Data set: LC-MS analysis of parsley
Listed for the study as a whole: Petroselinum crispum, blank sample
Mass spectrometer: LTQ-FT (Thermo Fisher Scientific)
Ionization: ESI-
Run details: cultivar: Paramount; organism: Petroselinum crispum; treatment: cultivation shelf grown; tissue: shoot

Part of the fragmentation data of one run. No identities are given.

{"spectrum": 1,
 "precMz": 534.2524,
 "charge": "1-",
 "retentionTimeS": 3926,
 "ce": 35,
 "productMz": [456.3967, 500.2908, 490.4045, 447.4303],
 "y": [100, 41, 5, 4]}

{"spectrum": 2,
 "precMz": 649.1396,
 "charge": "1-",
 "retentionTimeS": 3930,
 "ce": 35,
 "productMz": [605.3167, 333.2361, 592.1915],
 "y": [100, 3, 2]}

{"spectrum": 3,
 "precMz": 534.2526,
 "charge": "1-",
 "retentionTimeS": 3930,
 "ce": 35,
 "productMz": [456.4480, 500.4052, 490.4214, 447.3383],
 "y": [100, 38, 7, 5]}

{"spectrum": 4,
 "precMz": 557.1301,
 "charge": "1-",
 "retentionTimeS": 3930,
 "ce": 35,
 "productMz": [513.1514, 539.3156, 479.4735, 534.4661],
 "y": [100, 4, 2, 2]}

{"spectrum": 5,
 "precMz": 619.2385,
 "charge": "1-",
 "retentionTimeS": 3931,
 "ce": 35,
 "productMz": [574.3119, 601.3561, 573.0894, 600.3716, 591.3521, 366.1882, 597.2406, 604.0977, 582.4470, 578.0004],
 "y": [100, 42, 37, 34, 28, 27, 26, 25, 24, 23]}

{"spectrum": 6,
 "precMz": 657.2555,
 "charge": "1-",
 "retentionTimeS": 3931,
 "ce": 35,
 "productMz": [301.1984, 625.2822, 355.2509, 257.1883, 613.1570, 581.3502, 639.2579, 621.3968, 607.5245, 537.6479],
 "y": [100, 59, 56, 48, 41, 37, 23, 13, 7, 6]}

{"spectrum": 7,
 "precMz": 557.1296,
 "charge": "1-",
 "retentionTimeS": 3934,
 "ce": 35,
 "productMz": [513.2075, 471.2884, 478.4579, 349.3486],
 "y": [100, 7, 4, 2]}

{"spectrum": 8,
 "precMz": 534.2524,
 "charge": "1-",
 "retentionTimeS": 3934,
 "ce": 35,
 "productMz": [456.3699, 500.3706, 490.3595, 447.3615, 388.1915],
 "y": [100, 35, 6, 4, 2]}

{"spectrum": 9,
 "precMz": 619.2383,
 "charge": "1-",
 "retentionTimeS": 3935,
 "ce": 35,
 "productMz": [600.2430, 575.1486, 340.6547, 439.2451, 519.2955, 457.6733, 301.3321, 437.2864, 411.4806, 269.0512],
 "y": [100, 58, 55, 48, 41, 38, 37, 36, 36, 34]}

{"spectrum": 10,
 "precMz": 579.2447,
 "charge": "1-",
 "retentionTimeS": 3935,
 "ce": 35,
 "productMz": [535.3756, 561.3315, 533.7177, 305.0090, 516.8001, 447.3970, 547.4069, 383.0513, 483.4415, 287.1976],
 "y": [100, 28, 23, 9, 7, 6, 6, 6, 5, 5]}

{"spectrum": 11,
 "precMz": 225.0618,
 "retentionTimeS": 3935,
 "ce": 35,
 "productMz": [178.9605, 207.0843, 181.1211, 162.9745, 165.0254, 153.1757, 197.1287, 209.0562],
 "y": [100, 79, 8, 5, 5, 3, 3, 3]}

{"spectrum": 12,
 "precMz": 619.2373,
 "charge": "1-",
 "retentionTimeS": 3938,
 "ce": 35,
 "productMz": [601.3453, 574.2730, 575.3138, 410.3742, 600.2872, 556.3267, 372.6960, 327.1543, 435.2490, 573.4472],
 "y": [100, 89, 89, 85, 66, 57, 56, 50, 37, 36]}

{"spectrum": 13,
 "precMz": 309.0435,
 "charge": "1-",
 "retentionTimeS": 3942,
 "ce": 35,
 "productMz": [229.0768, 291.1791],
 "y": [100, 4]}

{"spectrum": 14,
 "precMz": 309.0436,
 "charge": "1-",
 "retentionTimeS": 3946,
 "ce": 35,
 "productMz": [229.0979, 291.3320],
 "y": [100, 4]}

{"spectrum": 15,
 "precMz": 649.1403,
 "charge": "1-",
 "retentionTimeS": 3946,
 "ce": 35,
 "productMz": [606.2103, 631.8313, 604.1310, 635.4716, 575.1619, 625.8763, 605.0247, 631.1751, 632.7019, 423.4321],
 "y": [100, 11, 11, 7, 7, 6, 6, 5, 5, 5]}

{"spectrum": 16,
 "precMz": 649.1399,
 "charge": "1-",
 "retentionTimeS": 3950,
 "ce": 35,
 "productMz": [605.2094, 440.2195, 640.6380, 631.0877, 605.8597, 565.1786],
 "y": [100, 6, 4, 4, 3, 3]}

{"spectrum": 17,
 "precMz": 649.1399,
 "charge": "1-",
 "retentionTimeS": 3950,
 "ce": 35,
 "productMz": [606.2902, 631.5677, 605.6339, 603.5278, 632.2491, 617.4598, 604.4777, 587.5108, 479.2673, 583.0994],
 "y": [100, 25, 20, 13, 11, 7, 5, 5, 5, 5]}

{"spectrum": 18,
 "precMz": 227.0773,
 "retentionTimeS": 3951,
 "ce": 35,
 "productMz": [181.0557, 209.1566, 207.0726, 183.1060, 164.9832, 199.2183],
 "y": [100, 9, 9, 6, 2, 2]}

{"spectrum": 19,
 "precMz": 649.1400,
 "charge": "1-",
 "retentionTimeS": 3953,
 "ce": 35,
 "productMz": [605.3105, 631.2368, 603.3587, 587.8828, 640.2318, 630.2484, 416.3436, 323.1532, 475.1544, 617.4017],
 "y": [100, 11, 6, 5, 4, 3, 3, 3, 3, 3]}

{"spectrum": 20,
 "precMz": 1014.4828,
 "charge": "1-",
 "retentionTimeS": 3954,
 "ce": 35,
 "productMz": [306.2704, 925.7378, 847.1216, 996.0854, 288.2826, 755.7272, 970.2847, 980.6953, 952.6571, 982.2816],
 "y": [100, 21, 15, 13, 12, 11, 10, 8, 7, 6]}

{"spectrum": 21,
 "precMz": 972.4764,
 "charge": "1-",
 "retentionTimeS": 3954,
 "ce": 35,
 "productMz": [306.1408, 954.3789, 776.5673, 915.8964, 809.1245, 945.1514, 930.5651, 828.1019, 847.3060, 765.3504],
 "y": [100, 29, 16, 7, 7, 5, 5, 4, 4, 4]}

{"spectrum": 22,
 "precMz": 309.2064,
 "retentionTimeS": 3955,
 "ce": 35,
 "productMz": [229.0878, 291.2162, 239.2646, 171.1618, 273.2380],
 "y": [100, 11, 6, 3, 3]}

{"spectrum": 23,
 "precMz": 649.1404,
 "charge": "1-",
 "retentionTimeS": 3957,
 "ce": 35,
 "productMz": [605.3275, 630.7712, 487.1833],
 "y": [100, 3, 2]}

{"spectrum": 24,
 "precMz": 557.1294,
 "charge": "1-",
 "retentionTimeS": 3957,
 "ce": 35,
 "productMz": [513.1927, 471.1989, 539.5322, 478.4747, 349.2015],
 "y": [100, 6, 3, 2, 2]}

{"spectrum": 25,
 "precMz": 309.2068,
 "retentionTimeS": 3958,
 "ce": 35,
 "productMz": [229.0858, 291.2943, 239.1988, 273.2690, 171.1832],
 "y": [100, 19, 10, 5, 4]}

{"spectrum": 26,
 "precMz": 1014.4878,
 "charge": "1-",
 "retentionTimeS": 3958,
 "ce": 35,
 "productMz": [306.0579, 996.5374, 952.6522, 995.7671, 730.1721, 474.1999, 836.4985, 903.7433, 790.5681, 628.2677],
 "y": [100, 34, 31, 17, 12, 8, 8, 8, 7, 7]}

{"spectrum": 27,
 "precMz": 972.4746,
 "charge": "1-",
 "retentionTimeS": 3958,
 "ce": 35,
 "productMz": [306.1368, 954.3720, 523.3870, 927.9910, 578.5790, 910.8655, 960.8506, 928.7070, 953.2102, 936.3825],
 "y": [100, 22, 10, 8, 7, 6, 6, 5, 4, 3]}

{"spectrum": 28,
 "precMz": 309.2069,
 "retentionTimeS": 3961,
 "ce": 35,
 "productMz": [229.0966, 291.2248, 239.2462, 273.1797, 171.0849, 221.2363],
 "y": [100, 33, 16, 9, 7, 2]}

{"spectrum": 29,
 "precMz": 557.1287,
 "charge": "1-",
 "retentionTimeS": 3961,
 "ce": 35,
 "productMz": [513.2732, 512.6539, 349.2023, 478.4615],
 "y": [100, 6, 3, 2]}

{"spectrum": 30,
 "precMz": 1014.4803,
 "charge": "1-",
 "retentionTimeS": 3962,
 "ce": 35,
 "productMz": [306.1246, 996.4655, 952.5092, 972.7148, 941.1931, 827.8159, 884.9448, 550.4866, 992.0006, 934.5829],
 "y": [100, 42, 17, 9, 8, 5, 4, 3, 3, 3]}

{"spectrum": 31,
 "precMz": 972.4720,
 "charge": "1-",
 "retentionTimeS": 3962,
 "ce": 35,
 "productMz": [306.1872, 954.4170, 778.0166, 892.5751, 910.5327, 953.7803, 305.1953, 593.9880, 730.5355, 288.1205],
 "y": [100, 9, 7, 6, 6, 6, 5, 4, 4, 4]}

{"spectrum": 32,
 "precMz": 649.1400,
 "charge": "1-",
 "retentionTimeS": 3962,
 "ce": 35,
 "productMz": [606.2949, 623.0204, 586.3109, 618.0894, 398.9893, 405.3829, 631.7915, 617.0550, 326.7706, 604.1932],
 "y": [100, 15, 11, 8, 8, 7, 7, 6, 5, 5]}

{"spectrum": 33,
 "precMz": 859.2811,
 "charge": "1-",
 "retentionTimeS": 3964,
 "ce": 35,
 "productMz": [727.3256],
 "y": [100]}

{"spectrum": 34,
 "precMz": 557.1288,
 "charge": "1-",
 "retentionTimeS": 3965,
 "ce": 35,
 "productMz": [513.2320, 471.1561, 163.0280, 535.5016, 539.1317],
 "y": [100, 4, 3, 3, 2]}

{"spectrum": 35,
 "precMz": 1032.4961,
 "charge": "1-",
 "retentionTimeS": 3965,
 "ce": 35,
 "productMz": [897.9957, 759.5599, 1014.4983, 706.7914, 933.8651, 728.2350, 829.9728, 972.0549, 697.6803, 898.9608],
 "y": [100, 59, 55, 39, 28, 27, 26, 10, 7, 7]}

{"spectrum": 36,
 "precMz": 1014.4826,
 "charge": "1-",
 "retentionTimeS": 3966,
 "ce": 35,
 "productMz": [306.1062, 996.5334, 307.2178, 997.6522, 995.8096, 368.0970, 288.1027, 529.5186, 897.4379, 978.2887],
 "y": [100, 29, 15, 9, 5, 4, 4, 4, 4, 2]}

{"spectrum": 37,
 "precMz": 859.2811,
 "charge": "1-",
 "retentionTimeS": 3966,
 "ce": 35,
 "productMz": [727.3110, 728.3334],
 "y": [100, 68]}

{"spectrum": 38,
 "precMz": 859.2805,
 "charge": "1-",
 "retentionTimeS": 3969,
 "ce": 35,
 "productMz": [727.3401],
 "y": [100]}

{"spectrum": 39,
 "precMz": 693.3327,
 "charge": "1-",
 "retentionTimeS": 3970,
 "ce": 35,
 "productMz": [647.3904, 646.7418, 675.5893, 649.1513, 459.6594, 657.5448, 661.0662, 674.5202],
 "y": [100, 7, 4, 3, 3, 3, 2, 2]}

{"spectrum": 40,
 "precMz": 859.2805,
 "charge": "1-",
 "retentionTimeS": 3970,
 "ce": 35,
 "productMz": [727.3063, 728.3401],
 "y": [100, 58]}

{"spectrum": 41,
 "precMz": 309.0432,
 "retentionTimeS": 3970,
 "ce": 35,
 "productMz": [229.0900, 291.2494, 239.2289, 251.2212, 273.1793, 171.1431, 183.0828, 221.2142, 137.1062, 197.0333],
 "y": [100, 98, 28, 16, 14, 14, 13, 4, 3, 3]}

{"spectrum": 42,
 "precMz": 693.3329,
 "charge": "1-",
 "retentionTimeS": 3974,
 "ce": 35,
 "productMz": [647.2593, 397.1549, 415.2536, 649.3340, 650.1605],
 "y": [100, 10, 3, 3, 2]}

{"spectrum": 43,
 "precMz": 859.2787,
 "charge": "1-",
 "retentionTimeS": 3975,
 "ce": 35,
 "productMz": [727.2634],
 "y": [100]}

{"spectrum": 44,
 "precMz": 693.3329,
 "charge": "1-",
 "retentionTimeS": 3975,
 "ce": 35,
 "productMz": [648.2907, 398.3535, 653.9916, 647.2474, 505.3465, 662.2156, 397.2707, 650.1953, 366.2006, 664.5147],
 "y": [100, 8, 8, 8, 5, 5, 4, 3, 3, 2]}

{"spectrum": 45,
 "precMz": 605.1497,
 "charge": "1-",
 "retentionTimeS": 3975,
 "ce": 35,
 "productMz": [269.0451, 563.2537, 545.3044, 473.2252, 443.2681, 311.1106],
 "y": [100, 65, 36, 33, 6, 4]}

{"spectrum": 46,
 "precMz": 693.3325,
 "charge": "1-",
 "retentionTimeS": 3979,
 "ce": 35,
 "productMz": [647.2026, 397.1945, 649.5068],
 "y": [100, 6, 2]}

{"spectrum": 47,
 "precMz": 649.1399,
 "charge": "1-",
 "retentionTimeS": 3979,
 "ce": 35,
 "productMz": [605.3005, 397.1073, 398.1924, 415.2467, 416.4098, 604.6100, 626.9838, 399.3387, 630.5125, 602.7101],
 "y": [100, 15, 15, 12, 8, 8, 8, 5, 4, 3]}

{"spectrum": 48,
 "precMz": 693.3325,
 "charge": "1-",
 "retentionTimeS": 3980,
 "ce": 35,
 "productMz": [648.2892, 647.2884, 676.4459, 614.0390, 644.4050, 662.6531, 416.2347, 658.3571, 397.3367, 651.4502],
 "y": [100, 20, 12, 6, 6, 6, 5, 5, 4, 4]}

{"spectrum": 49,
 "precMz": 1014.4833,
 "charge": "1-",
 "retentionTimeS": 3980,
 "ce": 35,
 "productMz": [306.1833, 996.3601, 997.2209, 307.0312, 903.2397, 997.8970, 945.7336, 984.1687, 918.6294, 952.6390],
 "y": [100, 23, 11, 10, 7, 6, 5, 5, 4, 4]}

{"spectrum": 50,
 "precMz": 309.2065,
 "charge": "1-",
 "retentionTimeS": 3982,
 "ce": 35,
 "productMz": [291.2213, 229.1149, 251.2412, 183.1651, 239.2594, 171.0467, 197.1107, 265.1651, 273.2405, 233.2141],
 "y": [100, 44, 31, 23, 10, 8, 7, 6, 6, 3]}

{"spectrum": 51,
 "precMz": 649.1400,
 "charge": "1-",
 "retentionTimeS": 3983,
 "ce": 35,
 "productMz": [605.2869, 398.2073, 397.1818, 631.4355, 415.1728, 234.9920, 305.0074, 417.3477, 621.0266, 487.8187],
 "y": [100, 17, 11, 6, 6, 4, 3, 3, 2, 2]}

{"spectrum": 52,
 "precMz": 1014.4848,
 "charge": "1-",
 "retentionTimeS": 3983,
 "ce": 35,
 "productMz": [306.1340, 952.3340, 996.0121, 969.7773, 996.6848, 977.7911, 997.8246, 864.9781, 761.0858, 729.8956],
 "y": [100, 11, 9, 7, 5, 4, 4, 4, 4, 2]}

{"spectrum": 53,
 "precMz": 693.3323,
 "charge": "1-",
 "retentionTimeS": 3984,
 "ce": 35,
 "productMz": [648.3704, 647.7589, 650.5455, 397.0375, 671.8188, 415.2659, 578.1155, 676.3419, 465.2698, 631.5118],
 "y": [100, 47, 24, 14, 7, 6, 5, 4, 3, 3]}

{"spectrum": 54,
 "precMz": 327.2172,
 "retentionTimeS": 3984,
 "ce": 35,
 "productMz": [309.3121, 171.0363, 213.1999, 291.3199, 201.1279, 209.1561, 155.1119, 197.1504],
 "y": [100, 58, 24, 21, 19, 4, 4, 2]}

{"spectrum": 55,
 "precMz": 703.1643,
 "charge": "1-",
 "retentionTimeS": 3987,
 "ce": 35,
 "productMz": [659.1682, 545.3770],
 "y": [100, 3]}

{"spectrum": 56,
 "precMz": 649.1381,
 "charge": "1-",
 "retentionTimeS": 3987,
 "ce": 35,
 "productMz": [605.3392, 631.2254, 603.2656, 487.4598, 498.3313, 306.7754, 484.2146],
 "y": [100, 8, 4, 3, 3, 2, 2]}

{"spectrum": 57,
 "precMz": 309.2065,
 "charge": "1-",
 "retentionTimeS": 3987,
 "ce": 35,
 "productMz": [291.2786, 229.1639, 183.0531, 251.2310, 239.2549, 171.1187, 265.2351, 273.3395, 237.2770, 197.1761],
 "y": [100, 26, 23, 22, 12, 11, 6, 5, 4, 3]}

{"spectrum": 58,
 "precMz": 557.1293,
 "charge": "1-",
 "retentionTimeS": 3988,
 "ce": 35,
 "productMz": [513.3497, 512.7375, 349.2957, 538.7288, 471.1569, 539.3679],
 "y": [100, 10, 3, 3, 3, 2]}

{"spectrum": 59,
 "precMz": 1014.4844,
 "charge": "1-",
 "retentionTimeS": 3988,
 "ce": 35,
 "productMz": [306.1420, 996.4980, 288.3532, 806.1530, 929.7004, 494.3665, 947.8625, 882.6418, 967.8054, 952.1436],
 "y": [100, 39, 10, 9, 9, 8, 7, 7, 7, 6]}

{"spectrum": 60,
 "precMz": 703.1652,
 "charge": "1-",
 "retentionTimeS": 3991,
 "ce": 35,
 "productMz": [659.1785],
 "y": [100]}
